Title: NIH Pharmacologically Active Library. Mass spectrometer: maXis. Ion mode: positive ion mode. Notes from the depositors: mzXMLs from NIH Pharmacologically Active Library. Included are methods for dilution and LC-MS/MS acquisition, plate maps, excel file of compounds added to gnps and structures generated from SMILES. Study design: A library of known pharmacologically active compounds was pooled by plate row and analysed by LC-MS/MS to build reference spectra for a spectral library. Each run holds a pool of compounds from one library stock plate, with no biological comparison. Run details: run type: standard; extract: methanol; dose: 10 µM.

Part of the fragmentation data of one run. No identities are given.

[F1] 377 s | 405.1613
61.954|0.292
64.065|0.301
116.116|0.487
133.065|1.000
134.068|0.407
216.942|0.372
233.130|0.451
248.016|0.336
266.150|0.336
279.001|0.345
323.207|0.372
341.236|0.310
343.162|0.389
403.311|0.381

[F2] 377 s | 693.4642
158.963|0.820
212.880|0.656
233.177|0.853
338.169|0.672
398.783|0.705
400.076|0.721
405.169|0.918
407.756|0.738
408.798|0.721
415.388|0.639
464.176|0.836
568.833|1.000
649.320|0.820
691.465|0.803

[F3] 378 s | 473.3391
175.172|0.049
207.163|0.046
234.772|0.059
253.174|0.051
276.050|0.052
285.336|0.048
292.168|0.045
296.694|0.047
308.947|0.049
311.911|0.054
374.667|0.049
422.317|0.070
471.309|0.049
473.343|1.000

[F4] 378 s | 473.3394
61.907|0.057
109.102|0.049
158.928|0.050
193.023|0.049
226.934|0.049
289.710|0.050
304.895|0.063
305.153|0.052
321.114|0.047
345.281|0.052
382.124|0.050
461.175|0.052
470.268|0.048
473.343|1.000

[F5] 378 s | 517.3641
95.094|0.109
115.033|0.146
118.977|0.106
143.018|0.181
186.041|0.109
196.113|0.106
235.065|0.106
240.112|0.106
250.968|0.106
269.799|0.106
290.158|0.106
357.192|0.117
450.741|0.176
517.368|1.000

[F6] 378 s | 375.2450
102.089|0.388
105.063|0.653
119.023|0.388
123.114|0.439
128.106|0.459
130.064|0.521
130.994|0.357
159.096|0.449
169.987|0.398
186.104|0.439
244.957|0.398
249.105|0.377
357.353|0.357
375.250|1.000

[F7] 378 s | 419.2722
98.030|0.533
123.118|0.355
142.062|0.542
158.991|0.355
230.199|0.365
258.858|0.439
262.119|0.355
293.137|0.822
299.226|0.495
333.737|0.523
364.987|0.346
392.867|0.365
405.208|0.365
419.272|1.000

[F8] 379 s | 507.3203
136.112|0.213
151.892|0.292
199.852|0.213
243.119|0.213
249.146|0.228
250.171|0.223
291.240|0.208
298.789|0.223
339.272|0.233
352.322|0.208
421.189|0.218
429.323|0.218
505.332|0.233
507.327|1.000

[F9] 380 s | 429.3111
94.074|0.070
102.094|0.051
136.925|0.056
174.801|0.051
174.903|0.054
195.770|0.049
202.112|0.123
273.075|0.056
282.118|0.058
306.249|0.057
310.174|0.057
310.858|0.052
345.052|0.056
429.317|1.000

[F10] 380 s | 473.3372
81.886|1.000
184.040|0.898
194.106|0.714
223.154|0.898
239.009|0.735
250.174|0.857
252.889|0.694
297.064|0.694
303.798|0.816
331.019|0.735
343.236|0.837
391.310|0.980
422.432|0.755
455.160|0.714

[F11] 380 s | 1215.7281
107.962|0.290
132.986|0.377
133.984|0.326
135.007|0.427
137.096|0.304
270.984|0.304
293.175|1.000
301.136|0.283
315.189|0.348
496.851|0.283
571.757|0.297
692.109|0.304
849.633|0.297
850.133|0.312

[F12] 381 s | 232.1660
90.022|0.094
132.079|0.087
146.114|0.090
159.074|0.094
160.115|0.113
162.080|0.151
174.093|0.096
201.116|0.151
201.838|0.094
202.120|0.215
216.137|0.956
217.145|0.496
218.149|0.218
232.170|1.000

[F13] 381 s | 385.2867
116.101|0.105
123.116|0.097
135.122|0.092
175.145|0.084
184.108|0.067
203.941|0.081
223.094|0.062
224.002|0.064
226.071|0.075
245.172|0.084
285.182|0.066
289.098|0.084
354.136|0.073
385.291|1.000

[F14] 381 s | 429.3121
121.101|0.891
123.125|1.000
156.895|0.800
157.084|0.836
158.961|0.763
170.993|0.691
202.874|0.855
220.767|0.800
269.165|0.673
309.231|0.709
319.397|0.946
341.236|0.836
352.087|0.673
413.431|0.673

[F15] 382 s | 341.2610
116.103|0.981
139.888|0.981
142.927|0.962
205.020|0.673
220.852|0.731
229.152|0.827
244.869|0.711
263.093|0.711
277.082|0.634
279.184|1.000
296.718|0.616
303.188|0.981
325.107|0.731
326.220|0.769

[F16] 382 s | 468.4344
95.086|0.048
102.092|0.160
107.868|0.049
123.117|0.062
163.154|0.061
184.194|0.052
311.292|0.597
312.293|0.278
313.299|0.067
328.016|0.061
328.314|0.180
368.353|1.000
369.357|0.255
468.438|0.125

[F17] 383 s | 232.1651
86.103|0.378
143.167|0.441
144.055|0.441
144.083|0.423
158.096|0.396
162.116|0.406
174.913|0.432
175.111|0.414
189.110|0.396
203.140|0.459
216.136|1.000
217.145|0.703
225.039|0.396
232.169|0.721

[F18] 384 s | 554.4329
54.962|0.116
102.094|0.129
145.883|0.118
158.928|0.109
159.144|0.148
283.263|1.000
284.263|0.197
340.320|0.931
341.322|0.386
365.815|0.109
366.324|0.135
368.332|0.120
393.478|0.131
554.426|0.174

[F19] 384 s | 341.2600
112.085|0.313
122.009|0.525
133.062|0.414
143.001|0.556
158.981|0.424
162.993|0.475
171.122|0.535
183.134|0.414
189.105|0.323
236.137|0.354
237.132|0.333
245.143|1.000
313.198|0.313
327.194|0.404

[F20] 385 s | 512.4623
102.089|0.404
117.091|0.550
145.881|0.624
191.879|0.395
301.132|0.468
301.907|0.431
311.293|0.991
342.255|0.449
368.347|1.000
368.356|0.587
369.354|0.688
372.185|0.422
448.183|0.468
451.379|0.459

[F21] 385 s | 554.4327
55.086|0.099
74.968|0.103
102.092|0.112
123.120|0.105
128.107|0.171
132.989|0.103
231.953|0.099
235.004|0.101
238.962|0.114
283.262|0.433
340.320|1.000
341.315|0.367
406.138|0.099
551.328|0.174

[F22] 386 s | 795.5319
77.975|1.000
96.036|0.833
133.975|0.703
141.164|0.870
252.892|0.703
320.860|0.815
346.099|0.722
359.222|0.963
366.901|0.685
486.238|0.703
510.389|0.722
631.939|0.759
706.541|0.778
734.681|0.963

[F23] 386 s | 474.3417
63.983|0.440
79.953|0.483
106.106|0.310
113.915|0.336
121.101|0.336
135.000|0.397
156.078|0.302
156.902|0.517
193.122|0.397
225.150|0.397
250.089|0.397
287.205|0.492
369.346|0.362
474.347|1.000

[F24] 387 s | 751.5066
261.185|0.052
309.672|0.040
379.075|0.056
414.779|0.043
423.319|0.041
513.749|0.046
525.231|0.052
543.366|0.044
576.826|0.055
599.342|0.048
692.570|0.042
695.406|0.040
701.445|0.043
751.513|1.000

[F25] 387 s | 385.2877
110.067|0.128
141.101|0.116
145.022|0.142
161.063|0.145
162.090|0.151
184.889|0.119
189.927|0.122
225.046|0.128
231.959|0.137
277.211|0.163
293.132|0.142
311.296|0.134
340.031|0.116
385.289|1.000

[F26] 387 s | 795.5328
151.975|0.120
206.081|0.147
222.093|0.137
262.080|0.127
301.143|0.173
314.835|0.130
326.899|0.167
330.856|0.200
359.188|0.137
416.991|0.180
439.199|0.137
526.061|0.127
625.227|0.133
795.538|1.000

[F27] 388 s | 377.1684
102.093|1.000
157.017|0.398
157.089|0.358
202.103|0.366
264.855|0.268
302.159|0.471
303.049|0.219
311.291|0.585
312.287|0.228
315.241|0.358
334.249|0.301
345.681|0.333
360.268|0.244
368.344|0.293

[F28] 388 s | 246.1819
148.110|0.050
174.124|0.032
189.113|0.042
200.106|0.033
201.106|0.043
203.130|0.038
214.123|0.076
215.128|0.087
216.137|0.221
217.146|0.035
230.153|1.000
231.159|0.552
232.161|0.066
246.184|0.746

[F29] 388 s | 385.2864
54.970|0.605
145.086|0.632
183.088|0.632
204.095|0.684
209.988|0.684
233.009|0.566
240.954|0.658
249.114|0.566
267.844|0.539
291.858|0.684
309.204|1.000
330.190|0.658
337.207|0.592
366.936|0.605

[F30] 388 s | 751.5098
164.920|0.093
267.879|0.081
291.158|0.076
376.321|0.089
382.326|0.074
402.799|0.079
433.204|0.074
435.864|0.085
447.265|0.078
527.271|0.072
564.577|0.102
620.190|0.078
749.565|0.083
751.512|1.000

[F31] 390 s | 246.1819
120.080|0.045
146.103|0.058
174.086|0.051
174.125|0.070
201.115|0.064
214.124|0.102
215.130|0.227
216.136|0.193
217.142|0.059
221.100|0.045
230.153|1.000
231.160|0.507
233.167|0.039
246.184|0.960

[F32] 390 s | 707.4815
161.923|0.036
171.104|0.037
218.016|0.037
233.100|0.046
307.378|0.035
308.024|0.039
316.160|0.037
409.244|0.035
434.755|0.042
446.499|0.041
570.191|0.039
646.582|0.038
661.067|0.037
707.489|1.000

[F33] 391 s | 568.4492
101.022|0.057
102.091|0.244
109.099|0.046
123.116|0.201
124.117|0.077
128.106|0.057
238.996|0.042
309.202|0.044
311.292|1.000
312.295|0.175
368.350|0.717
369.354|0.275
370.355|0.060
394.369|0.079

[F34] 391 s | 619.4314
208.106|0.031
219.181|0.034
309.216|0.032
321.142|0.031
361.216|0.035
389.006|0.031
402.068|0.034
438.169|0.032
439.245|0.034
495.600|0.034
568.728|0.039
600.234|0.038
617.410|0.037
619.435|1.000

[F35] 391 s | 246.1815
73.043|0.174
90.900|0.199
92.048|0.182
131.040|0.220
145.103|0.186
164.103|0.165
170.101|0.195
173.099|0.225
174.119|0.178
177.903|0.178
215.128|0.178
216.135|0.170
221.154|0.186
230.153|1.000

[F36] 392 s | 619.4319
219.075|0.015
268.871|0.017
275.161|0.014
308.220|0.016
366.048|0.016
437.238|0.022
438.239|0.019
524.743|0.015
538.487|0.016
574.873|0.014
580.317|0.018
604.494|0.015
612.941|0.022
619.438|1.000

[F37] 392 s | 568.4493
97.047|0.142
102.088|0.265
133.085|0.156
227.207|0.133
268.271|0.165
280.205|0.136
311.297|0.782
312.302|0.227
312.934|0.147
328.324|0.245
368.349|1.000
369.353|0.224
394.353|0.147
470.803|0.150

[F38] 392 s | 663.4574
160.001|0.064
207.106|0.066
214.162|0.067
272.910|0.062
301.844|0.075
327.067|0.076
347.192|0.092
372.985|0.059
383.120|0.069
407.221|0.064
481.270|0.066
509.050|0.066
560.641|0.069
663.461|1.000

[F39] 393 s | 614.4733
102.089|0.712
127.054|0.697
133.088|0.742
162.968|0.651
177.112|1.000
178.109|0.788
216.974|0.818
229.149|0.864
245.848|0.773
279.034|0.773
315.856|0.742
368.358|0.712
371.233|0.985
612.482|0.879

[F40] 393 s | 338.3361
111.113|0.550
119.088|0.650
143.022|0.575
157.097|0.550
162.978|0.600
163.146|0.562
190.034|0.663
200.130|0.600
226.140|0.550
266.124|1.000
268.137|0.737
293.087|0.712
319.094|0.538
336.265|0.688

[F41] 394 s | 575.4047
147.083|0.016
204.920|0.016
268.965|0.015
301.164|0.020
340.714|0.018
383.424|0.017
393.212|0.039
400.972|0.015
489.768|0.021
546.023|0.019
557.661|0.017
559.307|0.019
573.380|0.018
575.410|1.000

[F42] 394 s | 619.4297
219.166|0.071
242.824|0.052
243.113|0.049
313.219|0.064
317.145|0.052
337.192|0.051
390.055|0.060
393.119|0.049
398.270|0.056
398.767|0.054
401.055|0.067
481.020|0.052
600.893|0.057
619.438|1.000

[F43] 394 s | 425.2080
123.078|0.939
135.113|0.653
145.103|0.796
150.091|0.837
173.125|0.735
225.081|0.714
284.181|0.714
285.181|0.775
309.202|0.653
338.194|0.694
365.192|1.000
380.328|0.775
422.386|0.714
423.245|0.796

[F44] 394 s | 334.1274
91.056|0.305
106.063|0.338
141.025|0.344
143.048|0.292
168.069|0.299
206.899|0.325
238.097|0.760
266.124|1.000
267.114|0.305
274.079|0.305
281.156|0.968
283.128|0.312
290.107|0.552
322.084|0.325

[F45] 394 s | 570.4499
92.012|0.360
133.085|0.813
179.961|0.353
252.177|0.374
291.216|0.360
309.202|0.403
311.301|0.547
312.295|0.417
368.346|1.000
369.356|0.403
395.376|0.381
434.224|0.367
451.442|0.374
568.458|0.698

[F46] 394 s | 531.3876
131.081|0.054
164.080|0.044
211.943|0.041
216.115|0.043
344.804|0.043
349.179|0.039
410.348|0.051
469.918|0.041
474.100|0.048
496.305|0.061
525.562|0.039
529.623|0.042
529.692|0.044
531.385|1.000

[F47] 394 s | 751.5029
139.075|0.506
155.070|0.494
270.937|0.530
357.161|0.600
368.359|0.424
391.239|0.494
424.020|0.706
428.486|0.424
452.754|0.518
532.697|0.530
621.426|0.612
635.396|0.494
749.505|0.447
751.506|1.000

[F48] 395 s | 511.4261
58.065|0.022
74.102|0.022
88.988|0.022
91.056|0.028
101.951|0.022
117.089|0.024
121.009|0.038
121.065|1.000
122.069|0.113
145.105|0.024
242.012|0.023
242.128|0.518
243.129|0.165
321.823|0.028

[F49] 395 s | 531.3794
236.927|0.027
243.115|0.032
332.153|0.027
347.040|0.027
348.142|0.026
355.343|0.025
366.871|0.025
444.278|0.030
452.831|0.026
490.302|0.027
496.075|0.026
503.305|0.026
505.396|0.028
531.385|1.000

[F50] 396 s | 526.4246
105.002|0.860
133.086|1.000
151.095|0.667
177.116|0.807
247.205|0.719
288.915|0.772
306.144|0.772
324.866|1.000
327.213|0.754
361.167|0.684
414.763|0.895
455.439|0.737
511.842|0.965
524.857|0.702

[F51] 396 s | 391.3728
122.070|1.000
149.028|0.136
202.871|0.250
205.017|0.182
225.135|0.191
240.142|0.227
270.306|0.155
301.202|0.155
310.952|0.186
340.325|0.141
347.296|0.191
349.172|0.218
386.142|0.227
389.281|0.304

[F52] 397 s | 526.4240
116.105|0.771
120.989|0.574
121.097|0.623
123.125|0.754
133.075|0.885
135.118|1.000
246.923|0.918
247.136|0.574
260.096|0.590
316.210|0.656
372.785|0.639
394.802|0.705
425.287|0.656
485.317|0.656

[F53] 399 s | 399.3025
96.087|0.581
109.069|0.693
109.102|1.000
112.952|0.742
123.120|0.790
133.098|0.774
149.135|0.661
163.141|0.726
205.120|0.613
206.885|0.629
213.106|0.661
246.107|0.548
260.096|0.645
284.191|0.645

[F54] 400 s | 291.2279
105.063|0.212
106.061|0.217
120.083|0.237
122.095|0.252
146.929|0.207
151.115|0.187
152.934|0.232
161.100|0.409
175.108|0.187
178.823|0.298
179.105|1.000
180.108|0.192
235.169|0.207
237.862|0.222

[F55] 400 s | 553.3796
51.900|0.215
140.947|0.186
169.020|0.207
185.114|0.211
211.092|0.211
213.165|0.194
226.907|0.198
267.197|0.244
313.179|1.000
324.152|0.198
383.062|0.211
395.202|0.190
417.288|0.211
503.809|0.198

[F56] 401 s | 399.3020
105.032|0.069
122.093|0.057
130.161|0.062
140.990|0.056
160.077|0.067
196.850|0.060
217.100|0.064
265.089|0.060
272.141|0.065
285.333|0.064
286.255|0.064
299.177|0.057
340.358|0.062
399.308|1.000

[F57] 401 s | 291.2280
95.045|0.318
104.951|0.311
109.013|0.358
123.094|0.258
129.070|0.324
161.092|0.324
170.093|0.298
179.103|1.000
180.167|0.238
191.001|0.271
207.048|0.219
223.005|0.205
249.180|0.324
265.192|0.212

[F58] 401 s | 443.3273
123.118|0.222
135.118|0.182
185.127|0.191
186.063|0.196
219.102|0.169
220.110|0.204
261.095|0.307
265.186|0.191
269.201|0.191
283.259|0.187
328.279|0.218
380.231|0.200
425.246|0.178
443.334|1.000

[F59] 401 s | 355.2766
111.061|0.535
113.067|0.406
127.885|0.426
129.067|0.406
159.096|0.456
219.081|0.446
222.126|0.436
225.114|0.406
227.111|0.346
252.000|0.535
299.136|0.396
311.289|0.396
313.195|0.356
355.282|1.000

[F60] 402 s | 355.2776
97.049|0.288
115.088|0.360
120.082|0.367
133.057|0.295
146.061|0.302
150.089|0.360
186.120|0.309
209.017|0.353
211.123|0.360
242.195|0.295
268.140|0.309
274.042|0.425
353.196|0.295
355.280|1.000

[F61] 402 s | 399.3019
109.077|0.180
185.024|0.207
197.797|0.148
215.031|0.273
217.113|0.164
217.872|0.180
218.189|0.164
245.230|0.156
256.175|0.219
287.137|0.164
336.837|0.199
339.231|0.168
342.372|0.168
399.305|1.000

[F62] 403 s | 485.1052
135.945|0.557
177.118|0.500
227.040|0.705
239.085|0.489
259.951|0.545
286.170|0.489
337.283|0.489
384.157|0.489
388.739|0.568
404.787|0.534
405.139|0.523
411.320|0.523
456.480|0.477
485.111|1.000

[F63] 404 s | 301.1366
91.053|0.418
103.964|0.398
133.105|0.459
147.001|0.500
156.073|0.439
160.886|0.469
170.095|0.439
171.912|0.418
185.124|0.612
198.133|0.449
202.154|0.459
204.134|0.449
212.143|0.428
299.211|1.000

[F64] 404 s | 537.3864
95.084|0.553
135.085|0.500
199.053|0.500
203.149|0.532
264.878|0.511
299.074|0.489
301.146|0.436
316.150|0.436
317.694|0.575
319.919|0.596
391.211|0.426
505.960|0.468
517.323|0.415
537.387|1.000

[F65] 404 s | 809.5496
175.026|0.111
254.905|0.101
302.131|0.099
312.286|0.090
386.200|0.083
423.921|0.092
482.995|0.083
527.408|0.101
537.374|0.083
538.394|0.090
551.310|0.090
579.117|0.094
789.028|0.092
809.555|1.000

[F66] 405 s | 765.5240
116.107|0.085
120.987|0.111
241.069|0.122
294.968|0.083
315.234|0.094
337.960|0.087
375.086|0.120
446.264|0.085
532.729|0.083
543.756|0.105
587.376|0.087
695.401|0.090
722.887|0.092
765.534|1.000

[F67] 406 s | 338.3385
51.969|0.776
95.011|0.657
163.044|1.000
163.138|0.836
174.130|0.642
175.113|0.657
176.116|0.702
203.154|0.672
215.122|0.537
223.076|0.597
266.091|0.746
272.877|0.627
305.890|0.642
321.227|0.582

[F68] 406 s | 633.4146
101.050|0.201
300.097|0.211
302.138|0.191
312.174|0.215
355.287|0.206
389.163|0.211
465.291|0.220
532.100|0.230
535.964|0.206
574.863|0.239
592.467|0.191
630.624|0.220
631.454|0.187
633.409|1.000

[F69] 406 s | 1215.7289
175.029|1.000
313.170|1.000
364.257|0.656
401.111|0.737
409.305|0.639
444.764|0.688
543.946|0.688
554.371|0.672
556.393|0.705
569.915|0.705
659.651|0.688
724.118|0.672
728.668|0.853
971.073|0.853

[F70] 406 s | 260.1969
174.126|0.040
185.122|0.046
214.121|0.064
215.128|0.042
217.146|0.040
228.138|0.072
229.144|0.086
230.152|0.245
231.155|0.040
244.170|1.000
245.176|0.408
246.176|0.090
247.098|0.042
260.200|0.750

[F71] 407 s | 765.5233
260.215|0.140
276.116|0.124
346.306|0.143
347.871|0.121
423.749|0.147
435.806|0.134
513.569|0.124
514.467|0.176
554.039|0.124
559.948|0.121
569.317|0.163
706.388|0.173
724.971|0.130
765.528|1.000

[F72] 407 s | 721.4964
111.040|0.052
140.959|0.064
310.299|0.056
313.935|0.054
316.936|0.059
333.282|0.054
358.879|0.059
383.755|0.068
385.356|0.067
691.355|0.056
700.286|0.057
703.370|0.072
719.434|0.056
721.506|1.000

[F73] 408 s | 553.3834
98.095|0.118
127.096|0.115
178.084|0.133
183.959|0.123
201.159|0.144
239.101|0.133
249.158|0.131
263.199|0.133
312.166|0.126
313.182|1.000
314.193|0.215
401.741|0.141
465.240|0.126
551.372|0.123

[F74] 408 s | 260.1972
96.042|0.102
98.061|0.141
125.005|0.106
153.066|0.100
169.085|0.119
174.092|0.102
187.090|0.102
228.142|0.161
229.146|0.098
230.150|0.213
244.029|0.119
244.170|1.000
245.174|0.315
260.199|0.757

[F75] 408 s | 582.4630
91.041|0.053
102.090|0.171
115.037|0.054
123.116|0.144
130.030|0.062
184.167|0.053
310.309|0.057
311.293|0.714
312.294|0.132
329.311|0.081
368.352|1.000
369.352|0.260
370.355|0.073
394.368|0.166

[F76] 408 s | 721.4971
101.060|0.067
250.183|0.077
297.266|0.050
303.843|0.064
313.177|0.056
400.151|0.068
435.270|0.058
468.276|0.060
483.538|0.059
493.206|0.052
527.541|0.056
663.931|0.050
690.256|0.050
721.502|1.000

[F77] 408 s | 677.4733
166.091|0.034
265.076|0.034
335.845|0.035
405.781|0.035
465.562|0.035
469.414|0.035
507.224|0.041
521.670|0.036
530.921|0.034
595.397|0.039
606.693|0.042
613.173|0.035
662.516|0.038
677.479|1.000

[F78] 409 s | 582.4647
102.091|0.323
115.038|0.148
123.117|0.265
133.049|0.074
311.292|0.825
312.300|0.253
328.318|0.056
368.279|0.055
368.350|1.000
369.353|0.618
370.358|0.072
394.366|0.102
395.378|0.058
479.873|0.053

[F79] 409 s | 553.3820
97.953|0.147
123.116|0.168
125.878|0.161
267.733|0.195
276.132|0.154
298.355|0.178
313.177|1.000
314.178|0.346
315.171|0.243
367.325|0.236
464.686|0.158
551.334|0.168
551.399|0.182
553.383|0.233

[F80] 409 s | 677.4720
129.982|0.030
130.098|0.033
134.995|0.030
269.861|0.030
297.197|0.031
303.205|0.031
326.122|0.031
327.828|0.036
332.657|0.036
345.973|0.031
375.310|0.034
491.002|0.031
674.424|0.033
677.475|1.000

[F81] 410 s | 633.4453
108.081|0.056
199.129|0.061
211.115|0.061
241.115|0.058
316.015|0.064
346.829|0.061
375.719|0.063
437.219|0.097
438.238|0.056
509.018|0.076
526.495|0.058
545.930|0.055
631.479|0.061
633.453|1.000

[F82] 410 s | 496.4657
88.896|0.319
95.084|0.362
102.091|0.377
121.094|0.384
155.048|0.362
158.961|0.326
185.111|0.348
233.861|0.377
234.190|0.384
291.121|0.413
339.327|1.000
340.319|0.341
396.377|0.717
494.785|0.333

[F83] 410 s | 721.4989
136.110|0.820
141.991|1.000
185.127|0.940
208.132|0.860
243.926|0.820
265.205|0.940
278.054|0.840
283.081|0.900
313.170|0.880
358.780|1.000
396.405|1.000
432.049|0.920
637.143|0.860
686.433|0.880

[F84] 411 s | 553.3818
117.960|0.161
122.098|0.186
137.967|0.180
158.963|0.149
263.203|0.133
264.209|0.260
299.932|0.133
312.839|0.139
313.182|1.000
314.180|0.310
315.179|0.294
315.246|0.136
458.925|0.136
550.614|0.201

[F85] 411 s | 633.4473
145.086|0.031
210.967|0.029
216.039|0.035
220.879|0.030
300.190|0.044
313.184|0.028
362.155|0.028
437.238|0.053
443.867|0.032
550.395|0.033
595.465|0.034
623.765|0.029
631.297|0.032
633.455|1.000

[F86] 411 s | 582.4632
83.869|0.157
102.090|0.377
109.102|0.184
115.041|0.305
123.116|0.387
223.978|0.167
311.290|0.866
312.276|0.233
329.329|0.190
368.350|1.000
369.352|0.341
445.289|0.164
540.443|0.164
558.004|0.164

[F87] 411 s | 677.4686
170.150|0.127
184.202|0.127
199.877|0.148
225.915|0.127
241.032|0.142
404.255|0.155
444.445|0.158
475.844|0.130
488.778|0.124
551.320|0.167
558.842|0.155
577.367|0.164
634.584|0.139
677.477|1.000

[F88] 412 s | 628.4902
133.078|1.000
157.077|0.647
175.098|0.853
175.124|0.735
290.924|0.588
335.152|0.676
336.159|0.721
341.217|0.559
350.203|0.588
381.933|0.691
519.159|0.676
550.395|0.574
595.295|0.662
626.378|0.647

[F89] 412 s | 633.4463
112.959|0.066
162.900|0.061
266.153|0.067
353.260|0.073
389.827|0.058
401.805|0.072
411.813|0.060
437.236|0.058
477.417|0.066
525.281|0.067
594.300|0.057
610.617|0.066
631.529|0.061
633.455|1.000

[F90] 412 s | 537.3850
124.087|0.925
185.117|0.868
226.970|0.698
240.173|0.754
271.144|0.754
276.116|0.754
281.079|0.717
307.110|0.811
323.300|1.000
371.234|0.792
378.250|0.962
405.180|0.868
425.193|0.773
471.313|0.717

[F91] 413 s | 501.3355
94.918|0.821
161.134|0.839
177.100|0.678
184.895|0.643
198.139|0.785
209.940|0.857
257.819|0.857
277.147|0.946
305.205|0.643
346.777|0.696
373.777|1.000
381.148|0.661
431.227|0.678
499.254|0.625
